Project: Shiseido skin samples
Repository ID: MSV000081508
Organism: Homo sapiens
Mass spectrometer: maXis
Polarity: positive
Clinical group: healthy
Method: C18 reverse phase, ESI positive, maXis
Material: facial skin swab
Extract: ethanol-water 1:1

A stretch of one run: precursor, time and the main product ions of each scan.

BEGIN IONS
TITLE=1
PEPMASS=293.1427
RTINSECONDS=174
89.0611 82
100.1116 48
103.0787 57
157.0837 999
158.0849 174
166.0878 52
173.0810 53
177.1108 47
180.0738 54
293.1436 548
END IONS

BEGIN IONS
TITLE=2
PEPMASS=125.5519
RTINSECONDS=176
79.0000 933
88.9513 958
89.9625 565
105.0388 999
106.9480 925
113.9642 442
END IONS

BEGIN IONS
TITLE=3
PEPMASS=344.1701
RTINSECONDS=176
181.0558 102
191.0584 155
227.0331 208
254.1367 999
255.1390 230
305.0329 96
307.1422 618
308.1433 160
342.2641 93
344.1704 241
END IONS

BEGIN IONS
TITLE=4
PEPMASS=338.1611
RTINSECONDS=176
131.0707 507
180.0671 553
241.1260 502
300.0606 340
310.8990 345
321.1843 355
329.2180 451
330.1934 441
336.2296 314
338.1616 999
END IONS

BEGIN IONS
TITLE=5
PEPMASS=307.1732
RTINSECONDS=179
89.0635 844
188.1057 221
211.0699 268
228.0281 356
283.1643 272
284.8478 255
289.2481 290
305.0481 241
305.1573 999
305.2509 277
END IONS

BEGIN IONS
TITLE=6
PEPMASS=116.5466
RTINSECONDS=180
97.9949 609
98.9949 101
105.0378 999
END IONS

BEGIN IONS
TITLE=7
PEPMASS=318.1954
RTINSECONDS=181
89.0600 898
124.0803 78
133.0859 999
134.0880 80
146.0936 65
155.0991 129
164.1031 58
177.1115 475
221.1391 96
283.1738 110
END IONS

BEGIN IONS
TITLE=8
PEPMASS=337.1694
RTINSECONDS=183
89.0598 57
133.0856 168
177.1095 57
188.1032 33
189.0988 32
283.1841 35
315.1492 56
315.6605 83
329.1862 145
337.1694 999
END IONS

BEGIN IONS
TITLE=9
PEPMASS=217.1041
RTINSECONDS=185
141.8170 9
149.0068 36
159.0181 52
173.0470 42
190.9641 29
191.0652 58
192.9473 39
209.0671 34
217.1035 999
END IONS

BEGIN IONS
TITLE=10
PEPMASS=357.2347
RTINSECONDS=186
89.0598 535
133.0854 999
177.1121 242
210.1131 215
221.1381 151
262.1216 199
277.0981 157
337.1682 593
340.2112 268
351.1991 382
END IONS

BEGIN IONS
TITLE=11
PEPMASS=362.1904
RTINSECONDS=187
89.0582 104
177.1132 47
193.0627 55
209.0483 116
227.0614 93
245.0680 74
263.0768 199
281.0934 49
359.6838 61
362.1910 999
END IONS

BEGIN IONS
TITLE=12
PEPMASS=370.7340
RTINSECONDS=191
89.0595 999
101.0641 264
124.0790 325
133.0904 611
155.0925 322
188.1051 328
210.1169 447
356.1616 317
362.2216 497
370.7350 251
END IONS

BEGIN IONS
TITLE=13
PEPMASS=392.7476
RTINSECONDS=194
89.0591 840
133.0854 999
166.0910 97
177.1120 898
178.1148 140
188.1036 155
221.1374 252
239.1482 148
283.1740 198
384.2348 130
END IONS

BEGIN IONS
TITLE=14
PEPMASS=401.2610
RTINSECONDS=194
89.0593 999
133.0867 750
177.1126 484
189.0416 274
233.0677 307
277.0974 253
381.1939 274
384.2414 340
384.2830 215
395.2245 863
END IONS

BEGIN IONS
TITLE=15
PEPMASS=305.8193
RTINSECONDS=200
144.1081 396
152.1006 362
181.1073 339
196.1371 383
205.1424 339
207.1149 356
240.1736 346
251.1498 999
277.1701 505
287.1159 349
END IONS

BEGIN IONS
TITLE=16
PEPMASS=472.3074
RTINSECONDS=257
89.0615 486
103.0756 386
117.0902 432
131.0619 198
133.0858 999
147.1019 605
155.0988 185
177.1112 433
245.0648 172
470.2759 301
END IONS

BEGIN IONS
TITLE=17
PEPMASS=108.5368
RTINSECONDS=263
79.0192 250
81.5270 352
90.5292 345
90.9484 253
98.5122 999
99.5342 990
108.5380 358
END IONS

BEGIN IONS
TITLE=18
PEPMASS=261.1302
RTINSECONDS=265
118.8612 27
201.9518 60
205.1169 110
261.1313 999
END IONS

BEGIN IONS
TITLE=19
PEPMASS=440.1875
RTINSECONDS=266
103.0767 124
186.9906 78
214.9840 98
232.9984 97
251.0052 110
367.0171 113
409.0253 81
431.1846 235
431.6866 194
440.1878 999
END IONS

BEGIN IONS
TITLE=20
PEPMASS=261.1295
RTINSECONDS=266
87.0409 50
196.0927 11
237.0666 37
240.9348 78
242.0981 33
251.9469 38
254.9525 14
261.1294 999
END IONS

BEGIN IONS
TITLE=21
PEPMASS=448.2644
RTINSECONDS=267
103.0769 229
133.0863 273
147.1026 258
177.1080 129
191.1284 153
280.9307 123
320.9276 159
440.1874 244
440.6986 100
448.2631 999
END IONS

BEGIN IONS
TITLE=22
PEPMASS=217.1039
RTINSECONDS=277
157.0800 217
173.0826 116
209.0670 118
209.1370 148
209.2252 23
217.1037 999
END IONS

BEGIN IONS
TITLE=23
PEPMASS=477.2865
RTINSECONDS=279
103.0771 234
117.0909 163
147.1014 61
161.1186 87
191.1357 56
474.2824 100
474.7744 50
474.8050 67
475.2986 64
477.2866 999
END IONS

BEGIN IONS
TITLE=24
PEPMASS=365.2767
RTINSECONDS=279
126.0522 344
165.0639 267
177.1118 269
183.9343 297
234.1797 277
262.2112 590
285.1400 269
292.9733 284
349.2170 336
365.2727 999
END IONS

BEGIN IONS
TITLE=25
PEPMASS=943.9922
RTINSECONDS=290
103.0795 66
117.0890 50
133.0854 44
572.6652 49
658.9823 46
716.4688 47
940.6439 176
941.6439 246
941.9113 68
943.9929 999
END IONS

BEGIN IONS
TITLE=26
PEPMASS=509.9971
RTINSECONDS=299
89.0599 195
229.9348 216
247.9385 263
451.0647 262
451.4994 214
466.7314 210
498.4930 992
498.9831 198
507.5030 999
507.9868 385
END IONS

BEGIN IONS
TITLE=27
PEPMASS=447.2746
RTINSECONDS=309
85.0638 91
103.0747 160
117.0902 116
161.1134 133
175.1297 91
177.1100 128
334.3708 114
388.8636 89
444.7628 193
447.2721 999
END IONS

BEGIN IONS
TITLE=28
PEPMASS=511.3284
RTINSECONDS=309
103.0758 999
117.0968 513
133.0843 518
161.1156 543
171.0133 436
177.1143 335
451.4849 315
498.5048 382
507.4943 957
507.9919 419
END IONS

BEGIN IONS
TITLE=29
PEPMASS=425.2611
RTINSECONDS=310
103.0793 234
117.0951 150
209.1267 150
233.0698 132
265.0935 153
269.9229 151
323.7087 141
396.4404 169
422.7278 199
425.2625 999
END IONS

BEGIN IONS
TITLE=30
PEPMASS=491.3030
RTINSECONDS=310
89.0588 145
103.0759 445
119.1571 149
133.0870 411
175.0816 157
177.1095 210
178.1306 147
456.7289 191
488.2874 218
491.3033 999
END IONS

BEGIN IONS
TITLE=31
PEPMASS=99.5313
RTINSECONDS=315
87.5036 362
88.0238 340
90.4988 245
90.5236 999
90.5698 70
99.5327 613
END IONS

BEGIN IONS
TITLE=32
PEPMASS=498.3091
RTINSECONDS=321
103.0763 120
117.0890 209
133.0860 85
147.1015 80
161.1167 51
177.1161 48
495.2900 50
495.8180 102
496.3231 50
498.3080 999
END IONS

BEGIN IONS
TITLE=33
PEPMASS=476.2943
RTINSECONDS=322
87.0802 46
103.0744 155
117.0930 132
131.1061 41
133.0851 59
161.1163 75
177.1116 81
178.1181 43
474.3147 80
476.2921 999
END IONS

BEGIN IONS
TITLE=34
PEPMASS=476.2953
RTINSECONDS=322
89.0628 77
103.0741 217
117.0912 262
133.0872 150
161.1126 87
177.1107 101
191.1236 152
449.2689 72
473.8002 80
476.2942 999
END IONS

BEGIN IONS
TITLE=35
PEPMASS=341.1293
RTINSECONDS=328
136.9217 162
172.9501 268
188.0687 167
190.9565 516
227.0365 213
285.9496 167
305.1038 240
309.9463 200
339.2440 742
341.1312 999
END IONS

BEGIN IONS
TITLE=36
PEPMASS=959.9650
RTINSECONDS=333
328.9074 208
424.4869 244
458.1329 261
504.6012 163
570.7748 206
682.4645 168
794.0436 208
877.6594 193
891.7462 165
959.9559 999
END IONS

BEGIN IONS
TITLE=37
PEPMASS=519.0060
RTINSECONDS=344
103.0756 242
117.0898 528
133.0865 298
147.1002 194
247.9328 155
394.2316 153
498.4919 491
499.0046 208
507.4984 999
516.9749 164
END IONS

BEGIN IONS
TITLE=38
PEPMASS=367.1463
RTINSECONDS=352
157.1206 209
223.1387 222
225.1541 313
261.1701 458
279.1820 382
287.1840 585
305.1932 209
346.2185 243
349.0521 213
367.1503 999
END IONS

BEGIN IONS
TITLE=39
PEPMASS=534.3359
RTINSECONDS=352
133.0892 168
223.1436 84
233.7850 73
327.2066 69
423.3298 74
518.4676 105
520.8947 64
531.3495 87
531.8538 92
534.3377 999
END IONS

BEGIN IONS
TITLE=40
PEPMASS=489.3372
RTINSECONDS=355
101.0581 75
117.0913 109
165.1091 52
201.1414 61
234.1938 48
299.1930 47
417.2653 48
487.2988 103
487.8082 57
489.3382 999
END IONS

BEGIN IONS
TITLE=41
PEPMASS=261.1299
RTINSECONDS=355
99.0577 106
167.8034 38
203.1101 58
219.0022 43
234.0173 84
261.1300 999
END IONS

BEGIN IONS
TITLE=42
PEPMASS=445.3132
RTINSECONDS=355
193.9748 64
226.2317 79
265.0789 55
337.2212 54
356.1820 58
367.1915 53
420.0524 49
429.3678 50
438.2545 58
445.3142 999
END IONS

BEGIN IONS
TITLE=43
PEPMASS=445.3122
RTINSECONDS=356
117.0893 59
191.1295 48
229.0103 60
271.9211 42
374.8459 43
383.3814 45
428.1898 66
428.8398 59
442.2672 57
445.3129 999
END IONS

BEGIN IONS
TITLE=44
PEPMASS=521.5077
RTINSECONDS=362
133.0851 190
154.1293 160
177.1100 135
243.8134 154
306.1462 206
419.9252 151
493.9004 164
507.4963 999
508.5180 171
519.9833 192
END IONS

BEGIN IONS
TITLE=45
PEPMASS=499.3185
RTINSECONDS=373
227.1962 205
228.2038 155
241.1185 148
243.1496 162
246.8682 165
319.3241 148
362.8818 160
497.3092 999
497.8120 371
499.3253 749
END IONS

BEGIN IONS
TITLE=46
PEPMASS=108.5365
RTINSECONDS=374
89.0077 467
90.5296 487
96.0053 547
98.5133 999
100.0355 562
END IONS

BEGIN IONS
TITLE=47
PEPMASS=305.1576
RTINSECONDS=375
84.9593 95
108.0549 95
133.1018 107
145.1022 65
149.0112 81
165.1240 81
211.1376 82
238.1074 99
283.0844 75
305.1564 999
END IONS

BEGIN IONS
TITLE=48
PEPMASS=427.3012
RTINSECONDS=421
189.0431 56
251.0758 54
313.1380 75
319.1990 72
325.2111 77
348.3198 58
402.2290 58
421.2475 63
425.3006 115
427.3069 999
END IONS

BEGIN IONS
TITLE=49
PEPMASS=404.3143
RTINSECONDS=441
95.0889 24
109.1010 25
123.1184 21
147.1175 20
179.1421 20
196.1336 136
197.1371 36
268.1939 44
336.2555 28
404.3156 999
END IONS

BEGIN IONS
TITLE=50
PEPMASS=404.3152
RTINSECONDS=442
93.0736 46
133.0984 48
151.1450 56
175.1508 48
196.1268 102
295.8235 47
336.2553 128
337.2529 86
349.7416 47
404.3160 999
END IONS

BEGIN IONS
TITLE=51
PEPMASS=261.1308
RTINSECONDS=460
90.9757 44
175.9926 17
196.2374 16
244.1559 103
259.1152 89
261.1335 999
END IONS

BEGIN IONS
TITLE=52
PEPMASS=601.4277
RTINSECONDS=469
329.2152 6
333.1707 6
381.3053 8
401.2619 5
561.1660 8
571.3754 15
599.3396 6
599.4426 9
601.4275 999
END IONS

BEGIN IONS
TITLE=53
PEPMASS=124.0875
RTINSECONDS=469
123.0927 151
124.0370 55
124.0867 999
END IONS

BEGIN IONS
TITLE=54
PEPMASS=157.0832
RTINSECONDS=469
95.0863 145
113.0578 160
116.1072 135
157.0807 999
END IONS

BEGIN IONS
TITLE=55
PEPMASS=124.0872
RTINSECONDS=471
123.0931 200
124.0390 46
124.0852 999
END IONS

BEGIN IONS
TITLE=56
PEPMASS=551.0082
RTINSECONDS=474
98.9778 172
124.1133 159
227.9307 148
297.2770 999
298.2791 244
309.2809 144
311.2919 471
388.9929 148
535.4269 343
536.9997 251
END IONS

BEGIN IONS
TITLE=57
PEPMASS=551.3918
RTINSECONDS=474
117.9765 148
161.0464 149
297.2771 999
298.2624 229
311.2585 136
311.2926 459
527.9948 405
530.4871 164
535.4244 245
536.9985 440
END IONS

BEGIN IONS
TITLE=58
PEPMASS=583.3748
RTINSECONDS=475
146.0832 104
157.0858 113
311.2969 255
337.3111 154
451.2457 115
479.2401 105
536.2319 118
540.8601 105
580.9019 142
583.3786 999
END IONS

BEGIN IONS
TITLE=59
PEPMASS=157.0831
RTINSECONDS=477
119.9080 30
133.9732 35
144.9149 30
157.0843 999
END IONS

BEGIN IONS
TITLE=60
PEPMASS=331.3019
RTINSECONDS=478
95.0144 553
163.1177 999
165.0815 693
236.8677 453
240.9182 706
268.2374 486
289.2549 680
303.1127 480
314.8148 486
331.3004 913
END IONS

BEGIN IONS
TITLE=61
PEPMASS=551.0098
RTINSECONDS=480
115.9646 786
135.9690 417
311.2929 999
442.4700 582
482.0667 426
500.7766 447
526.9886 443
527.9758 443
531.4169 465
537.0097 986
END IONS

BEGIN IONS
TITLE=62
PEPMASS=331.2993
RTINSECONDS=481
117.0737 105
132.9848 123
245.2267 58
296.2839 68
300.1716 22
308.9053 171
318.2087 124
329.1863 84
331.3025 999
END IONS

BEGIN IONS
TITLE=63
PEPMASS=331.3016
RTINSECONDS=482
97.0469 524
121.0630 701
162.9032 560
183.1588 475
190.9717 503
197.1195 539
265.2305 546
271.2477 425
313.2909 999
329.1778 517
END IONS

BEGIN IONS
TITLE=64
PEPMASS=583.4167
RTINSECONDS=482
311.2903 149
341.1768 192
350.7985 185
370.3667 166
478.2684 181
553.6763 185
557.6335 173
581.5490 173
581.6974 177
583.4118 999
END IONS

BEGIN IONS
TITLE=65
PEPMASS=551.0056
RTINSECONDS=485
115.9647 310
133.9728 279
311.2992 999
467.3066 295
470.4994 324
481.9802 284
527.9863 394
537.0027 464
537.4894 506
538.0002 442
END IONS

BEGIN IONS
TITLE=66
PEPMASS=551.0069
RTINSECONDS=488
137.1337 446
229.9236 911
309.2749 441
319.9306 539
455.1687 520
517.4070 409
527.9908 999
528.5031 437
528.9858 404
539.8585 506
END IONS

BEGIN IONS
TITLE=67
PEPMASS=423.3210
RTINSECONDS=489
86.0958 56
158.1164 51
169.0593 62
172.0357 72
201.1567 61
280.9216 73
305.9059 62
310.8364 95
395.2274 191
423.3257 999
END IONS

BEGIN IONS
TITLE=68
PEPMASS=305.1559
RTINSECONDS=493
135.1164 133
204.8638 56
233.9202 46
259.0680 83
265.8870 55
268.1924 41
281.8954 63
285.9143 86
286.2879 61
305.1561 999
END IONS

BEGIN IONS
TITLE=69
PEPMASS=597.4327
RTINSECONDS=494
124.0783 13
221.1413 11
299.2492 12
307.0993 14
372.3152 11
553.6652 10
563.7164 18
576.0133 10
585.9373 10
597.4341 999
END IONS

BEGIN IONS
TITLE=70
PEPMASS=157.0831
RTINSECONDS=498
95.0847 423
115.9662 85
157.0819 999
END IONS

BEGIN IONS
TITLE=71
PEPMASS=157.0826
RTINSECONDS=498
133.9759 187
157.0843 999
END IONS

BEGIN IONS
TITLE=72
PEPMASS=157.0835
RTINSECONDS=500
95.0872 116
157.0819 999
END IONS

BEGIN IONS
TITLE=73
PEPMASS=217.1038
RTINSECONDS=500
90.9743 121
199.0974 143
217.1019 999
END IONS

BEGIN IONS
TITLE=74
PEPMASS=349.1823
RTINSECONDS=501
259.1587 67
301.8870 100
347.2985 146
349.1845 999
END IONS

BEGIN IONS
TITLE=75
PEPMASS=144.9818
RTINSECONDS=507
121.9652 999
144.9791 460
END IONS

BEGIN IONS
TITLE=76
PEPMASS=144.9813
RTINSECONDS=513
85.0395 245
103.9584 196
121.9688 845
125.0961 232
131.9624 226
144.9842 999
END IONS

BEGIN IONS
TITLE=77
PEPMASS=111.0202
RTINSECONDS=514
106.0169 772
109.0222 666
111.0167 999
END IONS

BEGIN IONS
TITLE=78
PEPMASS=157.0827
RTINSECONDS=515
114.1038 108
139.8809 24
151.9817 88
157.0849 999
END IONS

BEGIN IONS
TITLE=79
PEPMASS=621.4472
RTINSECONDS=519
245.9450 942
285.7913 913
301.2846 885
311.2892 733
329.8328 913
346.2431 647
519.3549 761
555.9174 761
619.4070 780
621.4462 999
END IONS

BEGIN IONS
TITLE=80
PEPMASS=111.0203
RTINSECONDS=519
97.1041 999
END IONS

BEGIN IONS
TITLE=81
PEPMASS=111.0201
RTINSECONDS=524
92.9474 620
100.0092 405
106.0163 999
109.0207 869
END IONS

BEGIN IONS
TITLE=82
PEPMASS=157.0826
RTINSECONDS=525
134.1245 71
140.3201 62
157.0830 999
END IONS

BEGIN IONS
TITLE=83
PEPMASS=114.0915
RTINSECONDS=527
113.0820 350
113.1084 158
114.0909 999
END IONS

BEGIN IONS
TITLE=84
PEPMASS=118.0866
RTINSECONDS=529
117.9808 256
118.0861 999
END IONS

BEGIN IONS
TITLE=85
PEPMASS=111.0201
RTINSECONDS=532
88.0035 999
END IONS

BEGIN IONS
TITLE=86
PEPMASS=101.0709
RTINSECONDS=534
100.0722 99
100.5098 172
101.0709 999
END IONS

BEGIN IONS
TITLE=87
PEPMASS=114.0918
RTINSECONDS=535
86.0609 49
114.0896 999
END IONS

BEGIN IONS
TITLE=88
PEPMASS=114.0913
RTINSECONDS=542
113.0701 109
114.0905 999
END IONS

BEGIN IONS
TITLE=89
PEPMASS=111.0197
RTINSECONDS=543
97.0104 999
END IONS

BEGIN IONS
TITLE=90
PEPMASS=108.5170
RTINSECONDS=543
108.0611 999
END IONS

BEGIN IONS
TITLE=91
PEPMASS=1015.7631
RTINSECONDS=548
428.9222 42
555.3781 42
639.0128 38
899.1451 42
944.5427 40
988.1646 41
1011.7911 41
1012.7796 93
1013.7750 167
1015.7609 999
END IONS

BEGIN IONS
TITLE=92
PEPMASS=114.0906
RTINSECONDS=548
114.0631 213
114.0930 999
114.1653 143
END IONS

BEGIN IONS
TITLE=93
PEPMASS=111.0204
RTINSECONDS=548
110.0717 999
111.0709 268
111.0918 407
END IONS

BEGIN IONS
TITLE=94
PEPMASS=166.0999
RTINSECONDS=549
96.0824 32
124.0848 375
125.0860 150
135.9697 108
149.0712 195
166.1004 999
END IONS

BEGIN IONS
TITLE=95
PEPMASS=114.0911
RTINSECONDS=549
108.9580 38
114.0913 999
END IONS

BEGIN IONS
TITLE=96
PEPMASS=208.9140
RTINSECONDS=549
124.0852 265
180.9433 67
190.9026 999
END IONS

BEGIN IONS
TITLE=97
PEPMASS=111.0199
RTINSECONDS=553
110.0712 422
111.0633 315
111.0894 999
END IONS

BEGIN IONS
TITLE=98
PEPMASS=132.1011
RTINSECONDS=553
86.0987 999
132.1046 999
END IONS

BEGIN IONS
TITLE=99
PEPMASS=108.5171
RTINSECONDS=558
107.9663 409
108.0553 999
END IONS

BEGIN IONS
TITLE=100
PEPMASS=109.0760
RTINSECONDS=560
97.0841 31
109.0750 999
END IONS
